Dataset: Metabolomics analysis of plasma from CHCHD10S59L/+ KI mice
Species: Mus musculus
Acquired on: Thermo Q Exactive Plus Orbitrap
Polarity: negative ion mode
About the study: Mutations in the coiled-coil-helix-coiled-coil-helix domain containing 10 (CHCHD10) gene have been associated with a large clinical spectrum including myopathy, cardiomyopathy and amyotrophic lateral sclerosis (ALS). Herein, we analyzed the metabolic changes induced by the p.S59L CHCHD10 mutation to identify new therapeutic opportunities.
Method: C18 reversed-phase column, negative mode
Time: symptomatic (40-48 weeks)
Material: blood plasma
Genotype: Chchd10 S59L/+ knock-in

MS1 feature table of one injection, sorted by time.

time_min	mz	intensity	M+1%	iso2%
9.26	121.028	3.2e5	-	-
9.26	203.002	2.6e5	-	-
9.26	244.119	2.1e5	-	-
9.28	227.092	8.8e5	13	-
9.28	493.207	5.2e5	-	-
9.29	118.926	3.2e5	-	-
9.29	229.119	3.9e5	16	-
9.30	251.101	2.6e5	15	-
9.30	355.224	9.1e5	22	-
9.31	245.103	4.7e5	16	-
9.31	261.135	4.0e5	15	-
9.31	307.134	2.2e5	-	-
9.32	245.151	2.9e5	-	-
9.33	130.086	3.1e5	-	-
9.33	202.072	1.8e5	-	-
9.34	184.097	2.5e5	-	-
9.35	238.072	7.9e5	-	-
9.35	331.078	1.8e5	-	-
9.35	263.090	9.4e5	12	-
9.35	198.113	1.9e5	-	-
9.36	118.926	3.3e5	-	-
9.37	214.145	1.2e6	13	-
9.37	485.107	1.8e5	36	-
9.38	308.112	4.2e5	14	-
9.38	167.034	2.3e5	-	-
9.38	173.925	2.2e5	-	-
9.38	239.090	2.9e5	-	-
9.38	627.344	2.0e5	36	-
9.39	298.130	1.0e6	16	-
9.39	197.093	5.0e5	10	-
9.41	481.279	2.7e5	-	-
9.42	306.102	3.5e5	21	-
9.42	373.235	4.0e5	19	-
9.42	185.081	2.7e5	15	-
9.43	438.135	2.0e5	22	-
9.43	257.101	5.6e5	13	-
9.43	171.102	2.6e5	-	-
9.44	283.119	6.6e5	18	-
9.44	369.203	5.6e5	22	-
9.44	285.182	1.0e6	14	-
9.44	455.150	3.0e5	34	-
9.44	300.055	1.8e5	-	-
9.45	423.227	2.0e5	-	-
9.45	487.176	3.6e5	32	-
9.45	336.105	3.4e5	19	-
9.46	433.256	8.3e5	24	-
9.46	322.128	5.4e5	17	-
9.46	373.177	4.1e5	25	-
9.46	391.201	2.8e5	-	-
9.46	259.119	2.2e5	-	-
9.47	365.086	8.7e5	15	-
9.47	156.102	3.6e5	-	-
9.47	229.108	3.2e5	-	-
9.47	231.087	4.7e5	14	-
9.47	433.073	2.0e5	-	-
9.48	118.926	3.6e5	-	-
9.49	103.919	4.3e5	-	-
9.49	230.082	3.1e5	-	-
9.50	329.122	4.2e5	14	-
9.50	221.082	4.1e5	14	-
9.51	220.098	1.8e5	-	-
9.51	118.926	3.2e5	-	-
9.51	146.960	5.1e5	-	-
9.52	299.162	1.2e6	16	-
9.52	157.011	3.0e5	-	-
9.52	100.932	1.9e5	-	-
9.52	324.182	1.8e5	30	-
9.52	213.963	7.7e5	11	-
9.53	547.387	2.2e5	38	-
9.53	367.149	1.8e5	-	-
9.53	164.926	4.7e5	-	-
9.54	304.914	2.4e5	-	-
9.54	152.034	1.9e5	-	-
9.54	244.155	2.4e5	-	-
9.55	238.072	1.2e6	15	-
9.55	180.972	6.0e5	-	-
9.55	92.025	2.3e5	-	-
9.55	118.926	4.0e5	-	-
9.55	168.102	2.9e5	-	-
9.56	375.206	1.1e6	22	36
9.56	453.223	5.1e5	27	-
9.56	216.124	3.3e5	-	-
9.56	321.219	2.5e5	-	-
9.56	257.101	6.7e5	12	-
9.57	339.229	3.6e5	19	-
9.57	418.272	2.3e5	-	-
9.57	108.020	2.0e5	-	-
9.57	366.972	7.4e5	-	-
9.57	360.955	7.3e5	13	-
9.57	114.933	6.4e5	-	-
9.57	484.984	6.1e5	26	-
9.57	119.034	4.1e5	-	-
9.57	428.943	3.4e5	-	-
9.57	101.023	3.2e5	-	-
9.57	311.112	2.4e5	-	-
9.57	171.982	2.2e5	-	-
9.57	361.151	2.4e5	-	-
9.57	300.981	1.9e5	-	-
9.58	159.102	4.2e5	-	-
9.58	92.025	4.0e5	-	-
9.59	434.960	3.2e5	-	-
9.59	225.113	2.5e5	23	-
9.59	244.028	2.4e5	-	-
9.59	310.931	4.7e5	-	-
9.59	110.975	4.6e5	-	-
9.59	299.988	4.3e5	-	-
9.59	288.956	3.5e5	-	-
9.59	190.928	2.4e5	-	-
9.60	254.067	3.9e5	-	-
9.60	211.097	3.1e5	-	-
9.60	370.915	2.1e5	-	-
9.60	355.224	2.0e5	-	-
9.61	268.156	8.4e5	15	-
9.61	234.077	2.9e5	-	-
9.62	207.066	6.4e5	-	-
9.62	255.085	3.0e5	-	-
9.62	193.050	2.5e5	-	-
9.62	143.107	6.2e5	9	-
9.63	248.961	6.9e5	5	-
9.63	245.140	4.7e5	-	-
9.63	242.944	1.1e6	-	-
9.63	459.181	1.8e5	-	-
9.65	378.919	2.9e5	-	-
9.65	316.948	4.0e5	-	-
9.65	486.211	2.1e5	-	-
9.66	311.162	3.5e5	18	-
9.66	296.112	1.9e5	-	-
9.67	128.949	1.7e5	-	-
9.68	463.067	1.8e5	-	-
9.68	325.214	3.7e5	17	-
9.68	118.926	3.6e5	-	-
9.68	210.113	3.6e5	-	-
9.68	289.023	3.0e5	-	-
9.68	123.080	2.2e5	-	-
9.68	357.204	1.9e5	-	-
9.69	99.924	1.2e6	-	-
9.69	145.050	8.7e5	-	-
9.69	324.055	5.8e5	28	-
9.69	557.218	4.4e5	53	-
9.69	313.177	4.3e5	-	-
9.69	513.319	3.3e5	-	-
9.69	253.106	2.9e5	-	-
9.69	304.025	2.9e5	-	-
9.69	329.161	2.4e5	-	-
9.69	455.242	2.4e5	-	-
9.69	293.041	2.2e5	-	-
9.69	238.108	2.0e5	-	-
9.69	229.108	1.9e5	-	-
9.69	435.131	1.0e6	26	-
9.69	332.021	9.8e5	-	-
9.69	309.005	9.0e5	19	-
9.69	318.041	7.4e5	-	-
9.69	114.933	7.0e5	-	-
9.69	267.038	5.0e5	-	-
9.69	245.056	2.9e5	-	-
9.69	638.202	2.4e5	-	-
9.69	645.219	2.4e5	-	-
9.69	300.146	2.3e5	-	-
9.69	509.136	2.2e5	-	-
9.69	431.122	2.2e5	-	-
9.69	201.113	2.1e5	-	-
9.69	496.102	2.1e5	-	-
9.69	187.430	1.8e5	-	-
9.69	197.082	1.7e5	-	-
9.70	428.114	8.4e5	33	-
9.70	255.073	3.1e5	-	-
9.70	400.008	2.9e5	30	-
9.70	223.074	2.5e5	-	-
9.70	667.202	1.8e5	-	-
9.70	160.040	4.2e5	-	-
9.70	413.042	3.0e5	-	-
9.70	388.209	2.7e5	-	-
9.70	375.204	2.0e5	-	-
9.70	453.105	1.8e5	-	-
9.71	339.038	1.1e6	15	-
9.71	454.239	9.0e5	-	-
9.71	169.086	5.0e5	-	-
9.71	287.023	3.9e5	-	-
9.71	213.113	3.6e5	-	-
9.71	181.050	2.4e5	-	-
9.71	292.117	1.9e5	-	-
9.71	97.065	1.9e5	-	-
9.71	333.024	1.8e5	-	-
9.71	225.053	9.8e5	-	-
9.71	272.054	3.4e5	-	-
9.71	256.119	3.2e5	-	-
9.71	343.188	2.7e5	-	-
9.71	651.236	2.6e5	-	-
9.71	269.036	1.9e5	-	-
9.71	503.120	1.8e5	-	-
9.71	348.998	3.3e5	-	-
9.71	269.140	2.1e5	-	-
9.71	328.026	1.9e5	-	-
9.72	271.130	2.6e5	-	-
9.72	295.167	2.6e5	-	-
9.72	387.203	2.5e5	-	-
9.73	513.228	2.1e5	-	-
9.73	212.002	1.9e5	-	-
9.73	407.025	3.5e5	-	-
9.73	141.091	1.8e5	-	-
